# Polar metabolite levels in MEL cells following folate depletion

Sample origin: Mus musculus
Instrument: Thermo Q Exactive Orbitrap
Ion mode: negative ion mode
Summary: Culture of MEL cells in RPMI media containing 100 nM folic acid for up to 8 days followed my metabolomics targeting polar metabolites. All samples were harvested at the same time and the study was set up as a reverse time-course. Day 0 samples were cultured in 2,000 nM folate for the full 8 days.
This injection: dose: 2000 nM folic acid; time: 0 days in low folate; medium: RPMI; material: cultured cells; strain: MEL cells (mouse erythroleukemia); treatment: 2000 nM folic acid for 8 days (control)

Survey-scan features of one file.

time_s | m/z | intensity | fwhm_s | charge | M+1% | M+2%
172 | 307.156 | 3.0e4 | 60 | - | - | -
172 | 141.938 | 2.5e4 | 25 | - | - | -
174 | 165.023 | 8.6e4 | 18 | - | - | -
174 | 185.046 | 4.1e4 | 35 | - | - | -
174 | 127.052 | 3.5e4 | 193 | - | - | -
175 | 141.020 | 3.6e4 | 19 | - | - | -
175 | 101.989 | 2.8e4 | 15 | - | - | -
175 | 210.114 | 2.5e4 | 41 | - | - | -
175 | 385.095 | 2.3e4 | 16 | - | - | -
177 | 188.987 | 5.8e4 | 10 | - | - | -
177 | 208.935 | 3.6e4 | 91 | - | - | -
177 | 148.026 | 2.9e4 | 104 | - | - | -
177 | 204.089 | 2.9e4 | 116 | - | - | -
177 | 205.109 | 2.8e4 | 13 | - | - | -
177 | 234.151 | 2.6e4 | 109 | - | - | -
178 | 159.103 | 1.3e5 | 34 | - | - | -
178 | 201.114 | 9.9e4 | 34 | - | - | -
178 | 192.051 | 2.7e4 | 13 | - | - | -
178 | 146.046 | 2.4e4 | 19 | - | - | -
179 | 137.987 | 4.2e4 | 151 | - | - | -
179 | 182.989 | 4.2e4 | 125 | - | - | -
179 | 179.002 | 3.7e4 | 15 | - | - | -
179 | 185.040 | 3.2e4 | 15 | - | - | -
179 | 126.002 | 2.7e4 | 15 | - | - | -
181 | 99.045 | 3.4e4 | 155 | - | - | -
181 | 108.996 | 3.3e4 | 12 | - | - | -
182 | 190.055 | 5.1e5 | 25 | 1 | 7 | -
182 | 158.083 | 1.2e5 | 45 | - | - | -
182 | 188.093 | 6.0e4 | 45 | - | - | -
182 | 257.079 | 3.5e4 | 10 | - | - | -
182 | 150.056 | 2.9e4 | 48 | - | - | -
182 | 193.088 | 2.8e4 | 23 | - | - | -
184 | 96.978 | 3.9e5 | 133 | - | - | -
184 | 85.066 | 3.8e4 | 22 | - | - | -
184 | 174.017 | 2.6e4 | 19 | - | - | -
185 | 194.906 | 3.7e5 | 127 | - | - | -
185 | 169.051 | 8.3e4 | 26 | - | - | -
185 | 273.092 | 7.8e4 | 42 | - | - | -
185 | 98.949 | 5.5e4 | 10 | - | - | -
185 | 235.954 | 4.3e4 | 75 | - | - | -
